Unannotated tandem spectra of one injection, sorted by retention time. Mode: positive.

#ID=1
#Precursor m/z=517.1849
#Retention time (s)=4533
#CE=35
|| m/e || Height ||
|| 161.0687 || 5 ||
|| 177.0958 || 55 ||
|| 291.1440 || 46 ||
|| 323.1743 || 57 ||
|| 355.0725 || 14 ||
|| 373.2360 || 8 ||
|| 374.0508 || 6 ||
|| 485.3043 || 100 ||
|| 498.6022 || 6 ||
|| 499.4630 || 7 ||

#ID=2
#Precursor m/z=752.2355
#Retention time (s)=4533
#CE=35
|| m/e || Height ||
|| 395.1390 || 7 ||
|| 396.1713 || 4 ||
|| 557.2317 || 100 ||
|| 558.2302 || 88 ||
|| 707.3542 || 20 ||
|| 708.3695 || 37 ||
|| 733.5766 || 3 ||

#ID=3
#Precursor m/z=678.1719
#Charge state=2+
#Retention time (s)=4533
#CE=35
|| m/e || Height ||
|| 413.2340 || 42 ||
|| 414.3002 || 6 ||
|| 505.3339 || 100 ||
|| 506.3879 || 20 ||
|| 534.4863 || 2 ||
|| 623.6434 || 2 ||
|| 659.5552 || 7 ||

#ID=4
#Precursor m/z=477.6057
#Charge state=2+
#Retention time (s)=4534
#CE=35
|| m/e || Height ||
|| 287.1929 || 9 ||
|| 334.0296 || 19 ||
|| 335.0826 || 26 ||
|| 357.4558 || 4 ||
|| 383.3532 || 4 ||
|| 426.3885 || 5 ||
|| 457.1850 || 100 ||
|| 459.3184 || 23 ||
|| 460.2734 || 7 ||
|| 669.1010 || 5 ||

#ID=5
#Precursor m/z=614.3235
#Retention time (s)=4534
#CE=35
|| m/e || Height ||
|| 287.2741 || 27 ||
|| 449.4572 || 24 ||
|| 470.1652 || 13 ||
|| 470.9658 || 100 ||
|| 471.7825 || 19 ||
|| 553.4705 || 10 ||
|| 568.4593 || 13 ||
|| 582.3943 || 13 ||
|| 595.4716 || 27 ||
|| 596.4905 || 42 ||

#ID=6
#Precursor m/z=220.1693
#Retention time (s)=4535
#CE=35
|| m/e || Height ||
|| 105.0178 || 28 ||
|| 122.0122 || 100 ||

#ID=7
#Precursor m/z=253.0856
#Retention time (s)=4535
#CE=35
|| m/e || Height ||
|| 129.0290 || 10 ||
|| 151.0008 || 100 ||
|| 151.9987 || 7 ||
|| 167.1222 || 8 ||
|| 179.1904 || 5 ||
|| 197.2216 || 9 ||
|| 217.0334 || 6 ||
|| 225.2120 || 12 ||
|| 235.1945 || 31 ||
|| 238.1126 || 18 ||

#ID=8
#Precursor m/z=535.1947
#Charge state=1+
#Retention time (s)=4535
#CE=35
|| m/e || Height ||
|| 373.0175 || 46 ||
|| 374.1268 || 51 ||
|| 393.0878 || 58 ||
|| 477.1289 || 46 ||
|| 490.0787 || 72 ||
|| 491.0213 || 38 ||
|| 492.0688 || 35 ||
|| 493.0592 || 45 ||
|| 517.3655 || 74 ||
|| 518.4255 || 100 ||

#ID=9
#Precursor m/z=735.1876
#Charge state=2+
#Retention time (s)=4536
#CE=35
|| m/e || Height ||
|| 425.3776 || 9 ||
|| 523.2573 || 10 ||
|| 541.2266 || 14 ||
|| 551.4103 || 15 ||
|| 580.3826 || 12 ||
|| 592.1562 || 100 ||
|| 689.3303 || 9 ||
|| 691.3366 || 16 ||
|| 716.6288 || 50 ||
|| 717.7067 || 34 ||

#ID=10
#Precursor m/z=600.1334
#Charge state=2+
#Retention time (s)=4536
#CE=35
|| m/e || Height ||
|| 457.0826 || 100 ||
|| 477.1623 || 4 ||
|| 507.4372 || 7 ||
|| 515.4191 || 2 ||

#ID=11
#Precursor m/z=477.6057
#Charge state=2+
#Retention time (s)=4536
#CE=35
|| m/e || Height ||
|| 283.2727 || 16 ||
|| 287.0734 || 20 ||
|| 334.1781 || 100 ||
|| 335.2307 || 88 ||
|| 383.3909 || 17 ||
|| 457.1389 || 75 ||
|| 459.3451 || 71 ||
|| 460.2929 || 34 ||
|| 468.3824 || 25 ||
|| 469.3078 || 21 ||

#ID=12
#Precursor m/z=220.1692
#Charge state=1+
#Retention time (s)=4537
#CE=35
|| m/e || Height ||
|| 104.9448 || 26 ||
|| 121.9999 || 100 ||

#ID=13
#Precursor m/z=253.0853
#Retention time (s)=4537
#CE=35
|| m/e || Height ||
|| 103.1217 || 4 ||
|| 129.1187 || 10 ||
|| 150.9870 || 100 ||
|| 152.0607 || 7 ||
|| 193.8201 || 4 ||
|| 197.0404 || 6 ||
|| 225.0938 || 11 ||
|| 226.1972 || 4 ||
|| 235.1841 || 15 ||
|| 238.1689 || 13 ||

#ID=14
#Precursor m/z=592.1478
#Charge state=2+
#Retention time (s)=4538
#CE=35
|| m/e || Height ||
|| 287.1965 || 3 ||
|| 449.3445 || 100 ||
|| 457.5213 || 4 ||
|| 458.2713 || 17 ||
|| 459.2554 || 7 ||
|| 460.2419 || 3 ||
|| 469.4203 || 5 ||

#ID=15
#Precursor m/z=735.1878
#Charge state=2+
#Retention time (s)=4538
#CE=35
|| m/e || Height ||
|| 425.1198 || 12 ||
|| 534.4902 || 15 ||
|| 541.1433 || 18 ||
|| 551.3708 || 9 ||
|| 572.5312 || 11 ||
|| 592.2437 || 100 ||
|| 600.3107 || 16 ||
|| 664.6290 || 12 ||
|| 716.4741 || 32 ||
|| 717.5483 || 19 ||

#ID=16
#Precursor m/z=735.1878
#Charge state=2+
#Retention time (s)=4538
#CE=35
|| m/e || Height ||
|| 425.2548 || 2 ||
|| 592.1259 || 100 ||
|| 717.1780 || 7 ||

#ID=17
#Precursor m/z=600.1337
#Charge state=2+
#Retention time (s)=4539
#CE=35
|| m/e || Height ||
|| 457.1116 || 100 ||
|| 457.8092 || 2 ||
|| 476.9831 || 4 ||
|| 507.3906 || 13 ||
|| 515.3843 || 3 ||
|| 581.4639 || 5 ||
|| 582.5378 || 2 ||

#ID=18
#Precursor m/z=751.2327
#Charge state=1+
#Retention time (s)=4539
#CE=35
|| m/e || Height ||
|| 395.2510 || 8 ||
|| 396.2652 || 4 ||
|| 557.1926 || 100 ||
|| 558.2383 || 69 ||
|| 707.3638 || 29 ||
|| 708.4840 || 30 ||
|| 733.4708 || 4 ||
|| 734.6205 || 3 ||

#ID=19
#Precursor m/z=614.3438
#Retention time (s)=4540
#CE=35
|| m/e || Height ||
|| 286.9944 || 19 ||
|| 327.1729 || 18 ||
|| 462.2224 || 14 ||
|| 470.9078 || 100 ||
|| 497.3825 || 15 ||
|| 567.4638 || 28 ||
|| 595.3351 || 40 ||
|| 596.4578 || 73 ||
|| 597.1751 || 14 ||
|| 605.3542 || 14 ||

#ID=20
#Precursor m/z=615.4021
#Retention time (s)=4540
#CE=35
|| m/e || Height ||
|| 221.1714 || 13 ||
|| 389.3718 || 12 ||
|| 471.5775 || 8 ||
|| 472.3149 || 11 ||
|| 505.4301 || 14 ||
|| 509.4965 || 12 ||
|| 523.4739 || 100 ||
|| 557.3860 || 7 ||
|| 579.4360 || 13 ||
|| 597.3581 || 64 ||

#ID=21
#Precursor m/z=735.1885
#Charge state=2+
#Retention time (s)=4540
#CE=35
|| m/e || Height ||
|| 521.3322 || 3 ||
|| 523.4050 || 6 ||
|| 551.5143 || 3 ||
|| 573.4865 || 3 ||
|| 592.1590 || 100 ||
|| 681.0069 || 3 ||
|| 691.1717 || 2 ||
|| 697.4025 || 5 ||
|| 717.6453 || 10 ||
|| 718.8846 || 3 ||

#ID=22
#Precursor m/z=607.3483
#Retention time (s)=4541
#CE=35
|| m/e || Height ||
|| 267.1935 || 39 ||
|| 339.1437 || 43 ||
|| 377.2880 || 32 ||
|| 395.2247 || 100 ||
|| 463.3344 || 54 ||
|| 464.4333 || 59 ||
|| 547.3218 || 31 ||
|| 571.4896 || 35 ||
|| 588.8045 || 20 ||
|| 589.4166 || 87 ||

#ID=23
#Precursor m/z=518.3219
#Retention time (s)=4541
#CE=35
|| m/e || Height ||
|| 184.0649 || 100 ||
|| 324.2184 || 2 ||
|| 486.1795 || 2 ||
|| 500.4028 || 77 ||

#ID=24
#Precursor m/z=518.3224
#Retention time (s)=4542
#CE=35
|| m/e || Height ||
|| 184.0342 || 100 ||
|| 486.3241 || 2 ||
|| 499.8521 || 6 ||
|| 500.4594 || 62 ||

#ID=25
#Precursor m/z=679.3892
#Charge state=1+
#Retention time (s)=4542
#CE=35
|| m/e || Height ||
|| 385.2629 || 61 ||
|| 414.4166 || 13 ||
|| 415.2784 || 13 ||
|| 505.2365 || 18 ||
|| 506.3779 || 46 ||
|| 507.3645 || 25 ||
|| 535.6058 || 100 ||
|| 605.6713 || 12 ||
|| 621.7379 || 11 ||
|| 661.3655 || 60 ||

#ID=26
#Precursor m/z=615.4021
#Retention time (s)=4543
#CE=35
|| m/e || Height ||
|| 221.1850 || 14 ||
|| 389.2728 || 9 ||
|| 457.3703 || 6 ||
|| 471.4914 || 9 ||
|| 505.4532 || 11 ||
|| 509.4359 || 10 ||
|| 523.3983 || 100 ||
|| 557.2460 || 7 ||
|| 579.4423 || 10 ||
|| 597.4232 || 62 ||

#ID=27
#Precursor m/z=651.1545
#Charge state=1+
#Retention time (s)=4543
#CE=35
|| m/e || Height ||
|| 271.0223 || 100 ||
|| 403.1157 || 2 ||
|| 433.2542 || 5 ||
|| 475.2247 || 5 ||
|| 519.2327 || 56 ||
|| 565.1720 || 5 ||
|| 632.5395 || 3 ||

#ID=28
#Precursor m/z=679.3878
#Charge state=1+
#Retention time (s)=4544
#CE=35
|| m/e || Height ||
|| 385.2545 || 100 ||
|| 505.7106 || 53 ||
|| 506.4486 || 64 ||
|| 517.5345 || 34 ||
|| 533.6927 || 43 ||
|| 535.2779 || 67 ||
|| 607.4166 || 45 ||
|| 635.4858 || 51 ||
|| 660.9171 || 83 ||
|| 661.6823 || 73 ||

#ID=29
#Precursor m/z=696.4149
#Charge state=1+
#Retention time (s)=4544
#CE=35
|| m/e || Height ||
|| 431.9911 || 24 ||
|| 499.0356 || 17 ||
|| 583.4090 || 17 ||
|| 629.5286 || 21 ||
|| 661.3509 || 12 ||
|| 664.2222 || 13 ||
|| 672.4498 || 14 ||
|| 677.4341 || 36 ||
|| 678.4461 || 100 ||
|| 679.5192 || 14 ||

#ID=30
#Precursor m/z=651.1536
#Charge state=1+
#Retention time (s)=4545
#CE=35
|| m/e || Height ||
|| 271.1456 || 100 ||
|| 403.1734 || 3 ||
|| 433.2208 || 6 ||
|| 475.2350 || 3 ||
|| 519.1581 || 67 ||
|| 565.2657 || 7 ||
|| 632.1891 || 3 ||
|| 633.4288 || 3 ||

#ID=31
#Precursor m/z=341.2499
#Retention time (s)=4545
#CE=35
|| m/e || Height ||
|| 121.1369 || 4 ||
|| 135.0958 || 4 ||
|| 146.9810 || 2 ||
|| 149.0974 || 2 ||
|| 161.1049 || 2 ||
|| 247.2337 || 6 ||
|| 251.1282 || 4 ||
|| 305.3805 || 3 ||
|| 309.2564 || 2 ||
|| 323.2708 || 100 ||

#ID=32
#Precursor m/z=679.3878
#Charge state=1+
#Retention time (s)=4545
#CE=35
|| m/e || Height ||
|| 385.3982 || 36 ||
|| 507.3246 || 32 ||
|| 522.6271 || 39 ||
|| 535.3827 || 39 ||
|| 536.5191 || 70 ||
|| 537.7090 || 38 ||
|| 599.3740 || 48 ||
|| 646.7033 || 33 ||
|| 661.6074 || 73 ||
|| 662.5159 || 100 ||

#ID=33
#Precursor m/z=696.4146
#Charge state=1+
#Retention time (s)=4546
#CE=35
|| m/e || Height ||
|| 284.0746 || 21 ||
|| 340.0124 || 34 ||
|| 398.2344 || 20 ||
|| 544.7368 || 22 ||
|| 650.4186 || 22 ||
|| 675.4664 || 50 ||
|| 677.5213 || 53 ||
|| 678.2496 || 100 ||
|| 679.0452 || 31 ||
|| 679.6664 || 22 ||

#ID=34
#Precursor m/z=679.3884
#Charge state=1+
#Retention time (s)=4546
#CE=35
|| m/e || Height ||
|| 384.9340 || 70 ||
|| 535.4083 || 100 ||
|| 536.4274 || 32 ||
|| 537.4042 || 24 ||
|| 594.7293 || 23 ||
|| 627.9120 || 36 ||
|| 643.8929 || 29 ||
|| 647.2390 || 27 ||
|| 662.2957 || 79 ||
|| 665.8234 || 52 ||

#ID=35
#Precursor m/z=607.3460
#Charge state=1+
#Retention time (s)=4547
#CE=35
|| m/e || Height ||
|| 267.2769 || 30 ||
|| 269.2383 || 27 ||
|| 339.2983 || 51 ||
|| 395.2857 || 92 ||
|| 463.3766 || 50 ||
|| 464.3975 || 47 ||
|| 547.3780 || 37 ||
|| 553.5452 || 29 ||
|| 571.4550 || 52 ||
|| 589.4083 || 100 ||

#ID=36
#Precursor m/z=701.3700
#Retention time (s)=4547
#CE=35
|| m/e || Height ||
|| 347.1882 || 3 ||
|| 365.2158 || 6 ||
|| 421.3431 || 4 ||
|| 539.4108 || 100 ||
|| 540.5198 || 13 ||
|| 682.9233 || 4 ||

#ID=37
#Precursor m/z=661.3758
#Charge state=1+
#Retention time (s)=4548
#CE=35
|| m/e || Height ||
|| 337.2665 || 48 ||
|| 353.3380 || 23 ||
|| 371.3281 || 23 ||
|| 407.3825 || 20 ||
|| 445.3915 || 76 ||
|| 463.3497 || 100 ||
|| 481.3478 || 92 ||
|| 499.3049 || 21 ||
|| 607.2974 || 30 ||
|| 643.3875 || 43 ||

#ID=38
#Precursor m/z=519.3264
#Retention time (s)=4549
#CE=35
|| m/e || Height ||
|| 183.9938 || 100 ||
|| 185.1302 || 13 ||
|| 500.4080 || 45 ||
|| 501.4191 || 41 ||

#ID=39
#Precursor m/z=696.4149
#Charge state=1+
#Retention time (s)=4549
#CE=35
|| m/e || Height ||
|| 371.3893 || 28 ||
|| 411.1331 || 30 ||
|| 467.2235 || 27 ||
|| 535.2872 || 31 ||
|| 541.3115 || 27 ||
|| 551.3271 || 28 ||
|| 573.3016 || 41 ||
|| 651.3591 || 33 ||
|| 679.3122 || 100 ||
|| 682.1132 || 24 ||

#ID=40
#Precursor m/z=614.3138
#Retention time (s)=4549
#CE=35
|| m/e || Height ||
|| 351.1951 || 29 ||
|| 412.8852 || 43 ||
|| 471.1241 || 32 ||
|| 485.4958 || 29 ||
|| 521.3986 || 31 ||
|| 539.4229 || 29 ||
|| 581.8083 || 47 ||
|| 595.3314 || 93 ||
|| 596.1147 || 100 ||
|| 606.0132 || 30 ||

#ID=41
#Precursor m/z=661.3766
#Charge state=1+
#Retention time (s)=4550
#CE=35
|| m/e || Height ||
|| 337.3706 || 58 ||
|| 353.3585 || 15 ||
|| 371.2792 || 25 ||
|| 421.3521 || 15 ||
|| 445.3311 || 63 ||
|| 463.4385 || 76 ||
|| 481.4088 || 100 ||
|| 499.3757 || 20 ||
|| 607.4006 || 25 ||
|| 643.4430 || 18 ||

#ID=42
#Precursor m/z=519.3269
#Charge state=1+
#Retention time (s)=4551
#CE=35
|| m/e || Height ||
|| 184.0337 || 100 ||
|| 185.1319 || 8 ||
|| 500.4351 || 55 ||
|| 501.4434 || 32 ||

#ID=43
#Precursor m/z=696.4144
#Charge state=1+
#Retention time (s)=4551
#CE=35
|| m/e || Height ||
|| 267.0710 || 14 ||
|| 423.1768 || 16 ||
|| 425.2466 || 16 ||
|| 485.4474 || 18 ||
|| 561.5375 || 16 ||
|| 593.2269 || 15 ||
|| 633.3565 || 14 ||
|| 653.7228 || 14 ||
|| 679.5066 || 100 ||
|| 682.1976 || 19 ||

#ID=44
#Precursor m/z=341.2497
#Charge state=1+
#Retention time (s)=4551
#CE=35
|| m/e || Height ||
|| 109.0475 || 3 ||
|| 120.9694 || 2 ||
|| 135.0945 || 4 ||
|| 149.0977 || 3 ||
|| 217.0749 || 2 ||
|| 247.2683 || 5 ||
|| 251.2101 || 3 ||
|| 305.3786 || 4 ||
|| 323.2590 || 100 ||

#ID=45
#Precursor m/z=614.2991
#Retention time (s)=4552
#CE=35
|| m/e || Height ||
|| 293.2179 || 20 ||
|| 353.2579 || 24 ||
|| 419.2419 || 17 ||
|| 459.4392 || 46 ||
|| 470.3682 || 30 ||
|| 554.5704 || 21 ||
|| 577.6495 || 46 ||
|| 595.5949 || 100 ||
|| 596.4423 || 74 ||
|| 604.9335 || 19 ||

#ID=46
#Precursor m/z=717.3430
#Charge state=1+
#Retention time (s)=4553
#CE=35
|| m/e || Height ||
|| 321.1526 || 32 ||
|| 377.1720 || 16 ||
|| 419.0919 || 14 ||
|| 455.0016 || 22 ||
|| 463.2767 || 100 ||
|| 464.1129 || 46 ||
|| 555.4256 || 21 ||
|| 690.5583 || 22 ||
|| 698.5049 || 61 ||
|| 699.4002 || 43 ||

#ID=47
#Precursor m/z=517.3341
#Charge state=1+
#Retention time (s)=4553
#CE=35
|| m/e || Height ||
|| 177.1234 || 23 ||
|| 291.1989 || 40 ||
|| 323.2288 || 69 ||
|| 359.2407 || 66 ||
|| 366.4432 || 13 ||
|| 457.4868 || 14 ||
|| 471.0580 || 16 ||
|| 481.4765 || 16 ||
|| 485.2740 || 45 ||
|| 499.3115 || 100 ||

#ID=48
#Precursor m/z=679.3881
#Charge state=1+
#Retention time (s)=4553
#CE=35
|| m/e || Height ||
|| 286.1941 || 7 ||
|| 301.0920 || 100 ||
|| 463.4321 || 6 ||
|| 469.3774 || 19 ||
|| 505.2899 || 5 ||
|| 549.2482 || 50 ||
|| 595.2474 || 5 ||
|| 662.2959 || 7 ||
|| 663.4645 || 21 ||
|| 664.6306 || 6 ||

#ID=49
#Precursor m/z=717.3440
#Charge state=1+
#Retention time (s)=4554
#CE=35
|| m/e || Height ||
|| 320.8357 || 23 ||
|| 418.2531 || 20 ||
|| 455.2119 || 35 ||
|| 463.1026 || 100 ||
|| 464.1864 || 39 ||
|| 555.0505 || 17 ||
|| 577.9421 || 16 ||
|| 681.5516 || 18 ||
|| 698.7504 || 16 ||
|| 699.5230 || 20 ||

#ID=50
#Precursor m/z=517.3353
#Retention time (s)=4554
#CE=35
|| m/e || Height ||
|| 177.0026 || 26 ||
|| 291.2182 || 43 ||
|| 323.1807 || 90 ||
|| 359.3151 || 74 ||
|| 457.3021 || 19 ||
|| 470.9554 || 14 ||
|| 481.5753 || 16 ||
|| 485.2962 || 52 ||
|| 499.2656 || 100 ||
|| 508.0727 || 31 ||

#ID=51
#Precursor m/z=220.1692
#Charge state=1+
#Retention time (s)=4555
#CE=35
|| m/e || Height ||
|| 105.0128 || 26 ||
|| 106.0134 || 13 ||
|| 121.9936 || 100 ||
|| 123.0386 || 55 ||

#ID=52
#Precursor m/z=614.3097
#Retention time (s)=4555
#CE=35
|| m/e || Height ||
|| 351.2574 || 14 ||
|| 470.4697 || 22 ||
|| 488.4611 || 22 ||
|| 567.3965 || 40 ||
|| 568.5965 || 39 ||
|| 577.3769 || 20 ||
|| 581.4232 || 23 ||
|| 595.4681 || 100 ||
|| 596.4813 || 82 ||
|| 601.8520 || 16 ||

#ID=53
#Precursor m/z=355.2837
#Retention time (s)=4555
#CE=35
|| m/e || Height ||
|| 161.1550 || 2 ||
|| 163.0756 || 3 ||
|| 245.2481 || 27 ||
|| 263.2185 || 48 ||
|| 265.1942 || 7 ||
|| 281.2348 || 7 ||
|| 314.0803 || 5 ||
|| 319.3287 || 3 ||
|| 334.9046 || 2 ||
|| 337.2411 || 100 ||

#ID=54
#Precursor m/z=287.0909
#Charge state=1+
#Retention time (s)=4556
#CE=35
|| m/e || Height ||
|| 201.0416 || 4 ||
|| 203.0411 || 100 ||
|| 204.0265 || 47 ||

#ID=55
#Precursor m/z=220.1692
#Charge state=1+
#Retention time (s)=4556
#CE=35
|| m/e || Height ||
|| 104.9685 || 26 ||
|| 106.0771 || 20 ||
|| 121.9903 || 100 ||
|| 123.1101 || 82 ||

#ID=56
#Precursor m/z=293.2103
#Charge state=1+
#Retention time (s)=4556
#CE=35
|| m/e || Height ||
|| 149.1117 || 4 ||
|| 159.0738 || 4 ||
|| 163.1384 || 7 ||
|| 165.0858 || 6 ||
|| 177.1319 || 10 ||
|| 183.0420 || 7 ||
|| 223.1881 || 6 ||
|| 239.2472 || 4 ||
|| 247.2188 || 5 ||
|| 275.2602 || 100 ||

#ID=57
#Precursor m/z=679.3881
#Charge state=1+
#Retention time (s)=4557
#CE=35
|| m/e || Height ||
|| 286.2348 || 11 ||
|| 301.1567 || 100 ||
|| 321.0706 || 4 ||
|| 341.2094 || 5 ||
|| 371.3740 || 4 ||
|| 463.1293 || 6 ||
|| 469.3474 || 13 ||
|| 549.1479 || 56 ||
|| 595.0540 || 7 ||
|| 663.5120 || 11 ||

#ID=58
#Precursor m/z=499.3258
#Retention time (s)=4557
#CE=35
|| m/e || Height ||
|| 263.1708 || 16 ||
|| 337.2924 || 100 ||
|| 353.2765 || 19 ||
|| 371.3073 || 19 ||
|| 389.3660 || 11 ||
|| 421.4116 || 8 ||
|| 427.4531 || 11 ||
|| 445.4778 || 36 ||
|| 463.3975 || 23 ||
|| 481.3256 || 42 ||

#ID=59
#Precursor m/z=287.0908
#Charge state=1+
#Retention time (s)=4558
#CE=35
|| m/e || Height ||
|| 201.0999 || 3 ||
|| 202.2582 || 6 ||
|| 203.0464 || 100 ||
|| 204.0080 || 17 ||

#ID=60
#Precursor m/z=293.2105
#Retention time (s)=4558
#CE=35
|| m/e || Height ||
|| 149.1234 || 5 ||
|| 159.0098 || 4 ||
|| 163.0485 || 9 ||
|| 164.9954 || 7 ||
|| 177.1525 || 11 ||
|| 182.9939 || 6 ||
|| 223.2146 || 9 ||
|| 247.2477 || 4 ||
|| 257.2720 || 13 ||
|| 275.1957 || 100 ||

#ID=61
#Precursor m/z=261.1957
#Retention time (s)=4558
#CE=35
|| m/e || Height ||
|| 147.0725 || 10 ||
|| 177.1440 || 26 ||
|| 188.9230 || 23 ||
|| 217.0585 || 34 ||
|| 219.0986 || 15 ||
|| 220.1513 || 47 ||
|| 233.1835 || 13 ||
|| 237.9447 || 12 ||
|| 243.0956 || 100 ||
|| 246.2963 || 15 ||

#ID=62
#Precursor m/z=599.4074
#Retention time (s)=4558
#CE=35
|| m/e || Height ||
|| 221.1131 || 12 ||
|| 377.4520 || 6 ||
|| 415.4139 || 7 ||
|| 441.3725 || 8 ||
|| 493.3346 || 5 ||
|| 507.3984 || 100 ||
|| 515.5301 || 8 ||
|| 563.6321 || 12 ||
|| 580.8329 || 14 ||
|| 581.6044 || 45 ||

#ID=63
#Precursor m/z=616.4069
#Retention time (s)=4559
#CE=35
|| m/e || Height ||
|| 221.1094 || 16 ||
|| 389.3749 || 7 ||
|| 505.4030 || 11 ||
|| 509.4197 || 8 ||
|| 523.4515 || 100 ||
|| 524.3991 || 27 ||
|| 557.5322 || 9 ||
|| 579.4942 || 11 ||
|| 597.4666 || 73 ||
|| 598.5056 || 30 ||

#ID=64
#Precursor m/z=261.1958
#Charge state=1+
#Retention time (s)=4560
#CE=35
|| m/e || Height ||
|| 147.1222 || 16 ||
|| 173.0934 || 17 ||
|| 189.0517 || 23 ||
|| 201.1832 || 20 ||
|| 215.1277 || 18 ||
|| 217.1394 || 34 ||
|| 219.0109 || 23 ||
|| 230.9996 || 15 ||
|| 233.1752 || 17 ||
|| 243.1050 || 100 ||

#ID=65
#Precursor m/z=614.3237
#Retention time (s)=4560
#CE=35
|| m/e || Height ||
|| 385.3297 || 25 ||
|| 472.1202 || 48 ||
|| 513.9221 || 31 ||
|| 516.5336 || 40 ||
|| 533.2753 || 34 ||
|| 568.3700 || 27 ||
|| 577.9497 || 38 ||
|| 581.5993 || 46 ||
|| 595.4913 || 73 ||
|| 596.3925 || 100 ||

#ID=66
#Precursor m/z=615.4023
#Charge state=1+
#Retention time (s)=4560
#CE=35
|| m/e || Height ||
|| 221.1494 || 16 ||
|| 389.3330 || 9 ||
|| 505.4504 || 8 ||
|| 509.4014 || 8 ||
|| 523.3972 || 100 ||
|| 524.4599 || 34 ||
|| 557.4234 || 8 ||
|| 579.4518 || 10 ||
|| 597.4988 || 76 ||
|| 598.4857 || 28 ||

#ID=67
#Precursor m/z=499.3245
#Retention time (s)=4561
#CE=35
|| m/e || Height ||
|| 245.1924 || 15 ||
|| 263.2399 || 20 ||
|| 335.3859 || 13 ||
|| 337.3173 || 100 ||
|| 353.3775 || 19 ||
|| 389.4069 || 11 ||
|| 407.3140 || 11 ||
|| 445.3051 || 34 ||
|| 463.3678 || 32 ||
|| 481.4237 || 55 ||

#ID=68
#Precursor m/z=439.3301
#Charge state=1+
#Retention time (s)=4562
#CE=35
|| m/e || Height ||
|| 220.1547 || 100 ||
|| 381.2708 || 2 ||
|| 420.7614 || 4 ||
|| 421.3778 || 9 ||

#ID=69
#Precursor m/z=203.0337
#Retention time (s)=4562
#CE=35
|| m/e || Height ||
|| 130.9734 || 26 ||
|| 146.9758 || 46 ||
|| 159.0660 || 100 ||
|| 175.0184 || 40 ||
|| 185.0716 || 3 ||

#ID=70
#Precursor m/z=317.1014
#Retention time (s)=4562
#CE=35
|| m/e || Height ||
|| 231.0366 || 23 ||
|| 232.1169 || 16 ||
|| 233.0829 || 100 ||
|| 299.3316 || 3 ||

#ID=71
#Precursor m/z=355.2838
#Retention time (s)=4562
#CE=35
|| m/e || Height ||
|| 225.1516 || 3 ||
|| 245.2221 || 22 ||
|| 263.2093 || 30 ||
|| 265.3262 || 5 ||
|| 281.1502 || 6 ||
|| 314.0693 || 12 ||
|| 319.2556 || 2 ||
|| 326.3904 || 9 ||
|| 331.1886 || 3 ||
|| 337.1801 || 100 ||

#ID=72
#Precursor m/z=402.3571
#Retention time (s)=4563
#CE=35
|| m/e || Height ||
|| 283.2949 || 100 ||

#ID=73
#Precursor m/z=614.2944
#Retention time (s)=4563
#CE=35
|| m/e || Height ||
|| 303.2177 || 25 ||
|| 307.0963 || 25 ||
|| 413.3086 || 27 ||
|| 526.8410 || 22 ||
|| 568.5290 || 25 ||
|| 573.2490 || 24 ||
|| 577.3754 || 25 ||
|| 581.6413 || 38 ||
|| 595.3310 || 100 ||
|| 596.2914 || 74 ||

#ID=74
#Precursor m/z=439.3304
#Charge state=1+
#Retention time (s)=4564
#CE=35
|| m/e || Height ||
|| 220.1048 || 100 ||
|| 421.3340 || 5 ||

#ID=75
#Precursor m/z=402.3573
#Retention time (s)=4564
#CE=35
|| m/e || Height ||
|| 283.2730 || 100 ||

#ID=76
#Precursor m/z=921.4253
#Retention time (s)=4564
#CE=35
|| m/e || Height ||
|| 624.2692 || 81 ||
|| 678.1016 || 100 ||
|| 755.6550 || 46 ||
|| 758.2923 || 58 ||
|| 763.3951 || 43 ||
|| 790.3844 || 43 ||
|| 831.1494 || 52 ||
|| 874.8434 || 83 ||
|| 876.8026 || 53 ||
|| 903.3942 || 74 ||

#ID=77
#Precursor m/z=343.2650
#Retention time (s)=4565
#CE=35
|| m/e || Height ||
|| 307.3056 || 5 ||
|| 314.3353 || 4 ||
|| 325.3012 || 100 ||

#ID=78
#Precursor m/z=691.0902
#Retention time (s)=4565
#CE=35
|| m/e || Height ||
|| 397.3270 || 41 ||
|| 469.3103 || 38 ||
|| 493.2202 || 32 ||
|| 528.2878 || 29 ||
|| 535.3370 || 40 ||
|| 552.5129 || 28 ||
|| 559.9660 || 31 ||
|| 588.6080 || 34 ||
|| 672.5123 || 100 ||
|| 673.5385 || 72 ||

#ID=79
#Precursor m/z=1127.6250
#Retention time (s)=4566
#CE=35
|| m/e || Height ||
|| 682.5001 || 53 ||
|| 715.4259 || 66 ||
|| 777.5673 || 79 ||
|| 824.9020 || 40 ||
|| 831.6915 || 75 ||
|| 945.8386 || 44 ||
|| 953.4316 || 41 ||
|| 965.5511 || 53 ||
|| 1091.0912 || 100 ||
|| 1112.4911 || 90 ||

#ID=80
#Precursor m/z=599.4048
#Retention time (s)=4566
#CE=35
|| m/e || Height ||
|| 221.0864 || 13 ||
|| 299.1963 || 4 ||
|| 365.3503 || 6 ||
|| 415.3685 || 5 ||
|| 441.5114 || 7 ||
|| 493.4629 || 4 ||
|| 507.4485 || 100 ||
|| 515.4909 || 5 ||
|| 563.6097 || 14 ||
|| 581.4515 || 51 ||

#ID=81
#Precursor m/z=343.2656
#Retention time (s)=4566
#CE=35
|| m/e || Height ||
|| 307.2198 || 3 ||
|| 314.3749 || 3 ||
|| 325.2101 || 100 ||

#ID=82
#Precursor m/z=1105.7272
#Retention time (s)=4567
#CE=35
|| m/e || Height ||
|| 447.2112 || 19 ||
|| 781.5352 || 100 ||
|| 846.3828 || 74 ||
|| 922.8015 || 17 ||
|| 958.8429 || 7 ||
|| 1029.7954 || 14 ||
|| 1059.4824 || 27 ||
|| 1077.7959 || 15 ||
|| 1087.8313 || 30 ||

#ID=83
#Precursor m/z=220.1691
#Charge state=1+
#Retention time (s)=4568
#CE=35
|| m/e || Height ||
|| 104.9516 || 26 ||
|| 121.9980 || 100 ||

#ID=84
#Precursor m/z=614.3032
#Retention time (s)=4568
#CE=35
|| m/e || Height ||
|| 274.3250 || 18 ||
|| 395.2629 || 17 ||
|| 399.4229 || 14 ||
|| 469.9493 || 19 ||
|| 513.3152 || 20 ||
|| 547.4432 || 14 ||
|| 567.5228 || 16 ||
|| 569.5482 || 14 ||
|| 595.3843 || 100 ||
|| 596.3783 || 100 ||

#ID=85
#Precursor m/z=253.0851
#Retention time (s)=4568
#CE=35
|| m/e || Height ||
|| 129.0218 || 13 ||
|| 151.0355 || 100 ||
|| 151.9804 || 3 ||
|| 169.1405 || 5 ||
|| 179.1221 || 3 ||
|| 211.1841 || 3 ||
|| 217.1317 || 5 ||
|| 224.8930 || 10 ||
|| 235.1837 || 27 ||
|| 238.1449 || 19 ||

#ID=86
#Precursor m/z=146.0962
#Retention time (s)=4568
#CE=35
|| m/e || Height ||
|| 101.9730 || 4 ||
|| 105.0378 || 100 ||
|| 118.1594 || 8 ||
|| 128.0500 || 6 ||
|| 130.8387 || 4 ||

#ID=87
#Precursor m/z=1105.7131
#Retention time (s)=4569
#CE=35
|| m/e || Height ||
|| 379.2538 || 71 ||
|| 733.4563 || 100 ||
|| 781.5735 || 65 ||
|| 830.0151 || 28 ||
|| 924.9293 || 40 ||
|| 942.7148 || 37 ||
|| 943.3892 || 43 ||
|| 985.0856 || 17 ||
|| 1061.3772 || 25 ||
|| 1091.1859 || 59 ||

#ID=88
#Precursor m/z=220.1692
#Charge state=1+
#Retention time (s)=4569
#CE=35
|| m/e || Height ||
|| 105.0411 || 28 ||
|| 121.9946 || 100 ||

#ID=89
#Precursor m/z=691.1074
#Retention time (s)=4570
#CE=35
|| m/e || Height ||
|| 397.3401 || 21 ||
|| 471.0292 || 23 ||
|| 493.7252 || 25 ||
|| 506.3038 || 62 ||
|| 558.4926 || 26 ||
|| 593.7192 || 25 ||
|| 609.4841 || 22 ||
|| 663.4774 || 25 ||
|| 672.2717 || 94 ||
|| 673.3990 || 100 ||

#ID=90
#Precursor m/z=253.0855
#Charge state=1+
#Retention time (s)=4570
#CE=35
|| m/e || Height ||
|| 129.0415 || 12 ||
|| 151.0738 || 100 ||
|| 151.9894 || 7 ||
|| 175.0950 || 5 ||
|| 177.1284 || 5 ||
|| 185.0958 || 4 ||
|| 197.1275 || 7 ||
|| 225.1228 || 15 ||
|| 235.0297 || 30 ||
|| 238.1159 || 15 ||

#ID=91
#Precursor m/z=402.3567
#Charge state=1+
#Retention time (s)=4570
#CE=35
|| m/e || Height ||
|| 283.3143 || 100 ||
|| 284.2784 || 35 ||

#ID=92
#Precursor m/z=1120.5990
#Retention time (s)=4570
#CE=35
|| m/e || Height ||
|| 617.3842 || 11 ||
|| 669.4570 || 35 ||
|| 706.1438 || 24 ||
|| 841.5885 || 8 ||
|| 878.2578 || 68 ||
|| 979.8279 || 22 ||
|| 982.7125 || 6 ||
|| 989.9001 || 31 ||
|| 1102.1367 || 100 ||
|| 1103.1626 || 47 ||

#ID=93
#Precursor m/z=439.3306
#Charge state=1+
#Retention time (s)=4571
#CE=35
|| m/e || Height ||
|| 220.1135 || 100 ||
|| 221.1186 || 72 ||
|| 267.2524 || 2 ||
|| 330.2887 || 11 ||
|| 342.2659 || 3 ||
|| 349.2273 || 3 ||
|| 396.4451 || 4 ||
|| 421.3597 || 7 ||
|| 422.3581 || 14 ||
|| 431.3339 || 2 ||

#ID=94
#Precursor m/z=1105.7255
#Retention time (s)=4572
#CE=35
|| m/e || Height ||
|| 646.4838 || 49 ||
|| 815.6610 || 95 ||
|| 907.7097 || 73 ||
|| 1026.3015 || 100 ||
|| 1060.7666 || 50 ||
|| 1061.7505 || 93 ||
|| 1071.8615 || 41 ||
|| 1075.6992 || 78 ||
|| 1086.4928 || 53 ||
|| 1087.4113 || 84 ||

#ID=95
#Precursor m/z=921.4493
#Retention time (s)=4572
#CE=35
|| m/e || Height ||
|| 656.7120 || 43 ||
|| 669.8096 || 41 ||
|| 681.6017 || 37 ||
|| 701.6382 || 36 ||
|| 721.7696 || 38 ||
|| 727.9494 || 38 ||
|| 786.4531 || 47 ||
|| 885.0947 || 67 ||
|| 885.7972 || 38 ||
|| 902.2766 || 100 ||

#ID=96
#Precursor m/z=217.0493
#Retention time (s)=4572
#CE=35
|| m/e || Height ||
|| 161.0108 || 3 ||
|| 172.9759 || 16 ||
|| 189.0139 || 12 ||
|| 201.9895 || 100 ||

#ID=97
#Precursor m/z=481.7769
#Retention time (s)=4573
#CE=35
|| m/e || Height ||
|| 309.2253 || 17 ||
|| 329.3219 || 13 ||
|| 382.3391 || 13 ||
|| 423.4018 || 17 ||
|| 435.2546 || 36 ||
|| 438.2513 || 13 ||
|| 453.2396 || 14 ||
|| 463.3110 || 100 ||
|| 464.3958 || 43 ||
|| 472.4270 || 25 ||

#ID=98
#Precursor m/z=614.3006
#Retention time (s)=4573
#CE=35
|| m/e || Height ||
|| 245.0501 || 22 ||
|| 392.4561 || 37 ||
|| 395.3734 || 65 ||
|| 485.5441 || 61 ||
|| 493.4869 || 24 ||
|| 533.1246 || 26 ||
|| 568.5571 || 27 ||
|| 581.3970 || 31 ||
|| 595.5826 || 80 ||
|| 596.4208 || 100 ||

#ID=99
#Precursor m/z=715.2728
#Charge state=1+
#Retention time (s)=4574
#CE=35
|| m/e || Height ||
|| 523.8607 || 54 ||
|| 563.4423 || 40 ||
|| 568.5453 || 44 ||
|| 615.9307 || 53 ||
|| 643.4647 || 47 ||
|| 679.2469 || 69 ||
|| 692.2293 || 47 ||
|| 693.1611 || 46 ||
|| 696.7381 || 85 ||
|| 697.5681 || 100 ||

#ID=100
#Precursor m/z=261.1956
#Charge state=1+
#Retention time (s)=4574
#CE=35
|| m/e || Height ||
|| 171.1773 || 16 ||
|| 203.1839 || 63 ||
|| 206.2050 || 46 ||
|| 216.0543 || 59 ||
|| 217.2531 || 17 ||
|| 221.0532 || 50 ||
|| 234.2493 || 38 ||
|| 244.1653 || 100 ||
|| 249.8862 || 16 ||
|| 251.0539 || 15 ||

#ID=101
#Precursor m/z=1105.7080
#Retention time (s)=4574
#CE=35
|| m/e || Height ||
|| 796.6642 || 66 ||
|| 940.3079 || 100 ||
|| 943.7742 || 38 ||
|| 972.3845 || 40 ||
|| 976.6515 || 61 ||
|| 1059.4895 || 61 ||
|| 1061.5330 || 38 ||
|| 1083.8632 || 86 ||
|| 1087.7065 || 81 ||
|| 1088.9850 || 43 ||

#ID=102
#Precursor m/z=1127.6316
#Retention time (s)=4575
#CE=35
|| m/e || Height ||
|| 810.1597 || 38 ||
|| 889.9231 || 35 ||
|| 951.6034 || 24 ||
|| 962.2284 || 40 ||
|| 1004.7427 || 46 ||
|| 1013.3207 || 33 ||
|| 1057.4019 || 26 ||
|| 1090.9091 || 100 ||
|| 1108.8359 || 20 ||
|| 1109.5458 || 36 ||

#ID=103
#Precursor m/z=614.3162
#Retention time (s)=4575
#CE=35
|| m/e || Height ||
|| 295.3591 || 27 ||
|| 395.2455 || 51 ||
|| 455.1947 || 36 ||
|| 457.4761 || 28 ||
|| 471.4713 || 26 ||
|| 553.6926 || 34 ||
|| 581.2704 || 42 ||
|| 582.4795 || 44 ||
|| 595.3192 || 100 ||
|| 596.2971 || 82 ||

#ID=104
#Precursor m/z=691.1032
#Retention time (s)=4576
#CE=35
|| m/e || Height ||
|| 379.2510 || 17 ||
|| 426.2296 || 18 ||
|| 493.5048 || 17 ||
|| 505.1593 || 21 ||
|| 535.4380 || 19 ||
|| 590.6793 || 14 ||
|| 615.1481 || 18 ||
|| 672.4303 || 100 ||
|| 673.3696 || 77 ||
|| 681.3247 || 15 ||

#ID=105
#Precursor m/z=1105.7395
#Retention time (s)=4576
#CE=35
|| m/e || Height ||
|| 614.7768 || 55 ||
|| 747.2754 || 51 ||
|| 799.4159 || 78 ||
|| 812.3578 || 43 ||
|| 827.7250 || 78 ||
|| 909.7347 || 47 ||
|| 1069.1882 || 56 ||
|| 1073.3566 || 33 ||
|| 1086.5681 || 100 ||
|| 1094.6251 || 31 ||

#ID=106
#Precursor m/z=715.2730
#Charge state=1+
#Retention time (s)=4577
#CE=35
|| m/e || Height ||
|| 293.2575 || 20 ||
|| 422.0071 || 23 ||
|| 463.2277 || 100 ||
|| 573.0629 || 18 ||
|| 590.4176 || 24 ||
|| 613.9599 || 18 ||
|| 623.0268 || 25 ||
|| 665.9938 || 19 ||
|| 697.2495 || 38 ||
|| 698.1810 || 56 ||

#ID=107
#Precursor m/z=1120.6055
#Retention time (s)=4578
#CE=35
|| m/e || Height ||
|| 330.2759 || 23 ||
|| 755.7626 || 34 ||
|| 783.5195 || 32 ||
|| 794.6635 || 29 ||
|| 878.1609 || 100 ||
|| 949.7227 || 31 ||
|| 988.4348 || 62 ||
|| 1030.7328 || 74 ||
|| 1040.2009 || 41 ||
|| 1074.3022 || 48 ||

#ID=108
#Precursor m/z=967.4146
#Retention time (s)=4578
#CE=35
|| m/e || Height ||
|| 557.6031 || 42 ||
|| 589.6246 || 57 ||
|| 624.7276 || 53 ||
|| 642.6865 || 38 ||
|| 654.9838 || 56 ||
|| 804.4843 || 43 ||
|| 832.6035 || 43 ||
|| 879.9063 || 65 ||
|| 948.6944 || 100 ||
|| 949.5836 || 71 ||

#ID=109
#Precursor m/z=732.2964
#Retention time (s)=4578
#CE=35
|| m/e || Height ||
|| 536.6057 || 24 ||
|| 563.4586 || 45 ||
|| 569.2304 || 40 ||
|| 597.2346 || 28 ||
|| 636.3242 || 26 ||
|| 646.3262 || 36 ||
|| 686.8604 || 71 ||
|| 695.7844 || 46 ||
|| 713.5474 || 100 ||
|| 714.3112 || 55 ||

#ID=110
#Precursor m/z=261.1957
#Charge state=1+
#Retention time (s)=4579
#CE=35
|| m/e || Height ||
|| 184.1297 || 11 ||
|| 203.1307 || 12 ||
|| 205.9071 || 23 ||
|| 218.0699 || 26 ||
|| 221.1759 || 49 ||
|| 234.0687 || 37 ||
|| 241.1321 || 13 ||
|| 244.1459 || 100 ||
|| 245.0601 || 14 ||
|| 253.2430 || 29 ||

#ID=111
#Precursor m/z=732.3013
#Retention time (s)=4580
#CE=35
|| m/e || Height ||
|| 531.3312 || 39 ||
|| 534.4400 || 42 ||
|| 640.4034 || 40 ||
|| 678.4069 || 44 ||
|| 686.4743 || 53 ||
|| 697.0347 || 34 ||
|| 709.9628 || 51 ||
|| 713.1517 || 46 ||
|| 714.5126 || 100 ||
|| 715.1144 || 49 ||

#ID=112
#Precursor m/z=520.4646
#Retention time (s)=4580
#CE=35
|| m/e || Height ||
|| 184.0114 || 45 ||
|| 377.1986 || 21 ||
|| 380.3557 || 18 ||
|| 382.2739 || 18 ||
|| 422.3596 || 48 ||
|| 439.1301 || 26 ||
|| 502.0750 || 100 ||
|| 503.1347 || 40 ||
|| 505.3577 || 24 ||
|| 510.8110 || 34 ||

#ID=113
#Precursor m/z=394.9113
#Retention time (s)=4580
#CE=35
|| m/e || Height ||
|| 147.0031 || 23 ||
|| 191.0814 || 12 ||
|| 335.3125 || 8 ||
|| 336.1609 || 6 ||
|| 348.3058 || 5 ||
|| 349.3708 || 7 ||
|| 353.2766 || 6 ||
|| 376.3806 || 33 ||
|| 377.2580 || 100 ||
|| 385.3819 || 6 ||

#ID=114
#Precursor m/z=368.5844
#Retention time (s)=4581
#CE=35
|| m/e || Height ||
|| 148.9513 || 32 ||
|| 150.0726 || 11 ||
|| 176.9922 || 37 ||
|| 276.3085 || 100 ||
|| 308.3288 || 10 ||
|| 327.1011 || 21 ||
|| 332.1765 || 11 ||
|| 349.6585 || 13 ||
|| 350.3733 || 61 ||
|| 351.2956 || 50 ||

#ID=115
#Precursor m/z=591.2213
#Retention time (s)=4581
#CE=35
|| m/e || Height ||
|| 189.0536 || 9 ||
|| 203.0782 || 21 ||
|| 205.1168 || 12 ||
|| 247.0687 || 100 ||
|| 327.1974 || 53 ||
|| 481.0572 || 9 ||
|| 530.0438 || 9 ||
|| 545.1617 || 10 ||
|| 572.4879 || 31 ||
|| 573.3503 || 71 ||

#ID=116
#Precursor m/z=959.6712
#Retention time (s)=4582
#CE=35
|| m/e || Height ||
|| 271.1190 || 21 ||
|| 593.6387 || 20 ||
|| 667.1279 || 26 ||
|| 737.8254 || 33 ||
|| 869.8476 || 32 ||
|| 913.7504 || 20 ||
|| 915.3290 || 61 ||
|| 923.7002 || 21 ||
|| 927.9075 || 47 ||
|| 941.6955 || 100 ||

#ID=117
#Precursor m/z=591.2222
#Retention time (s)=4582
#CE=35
|| m/e || Height ||
|| 189.0784 || 17 ||
|| 203.1011 || 21 ||
|| 204.9917 || 12 ||
|| 247.1191 || 100 ||
|| 295.2636 || 10 ||
|| 327.2312 || 72 ||
|| 546.7828 || 10 ||
|| 555.4340 || 10 ||
|| 572.4106 || 28 ||
|| 573.4858 || 48 ||

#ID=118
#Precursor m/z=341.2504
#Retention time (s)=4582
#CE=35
|| m/e || Height ||
|| 121.1321 || 4 ||
|| 134.9351 || 3 ||
|| 149.1306 || 2 ||
|| 161.0891 || 2 ||
|| 230.9922 || 3 ||
|| 245.1476 || 3 ||
|| 305.3079 || 3 ||
|| 323.2297 || 100 ||

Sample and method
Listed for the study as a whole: Petroselinum crispum, blank sample
Mass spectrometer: LTQ-FT (Thermo Fisher Scientific)
Run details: cultivar: Paramount; treatment: cultivation shelf grown; tissue: shoot; organism: Petroselinum crispum
Data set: LC-MS analysis of parsley
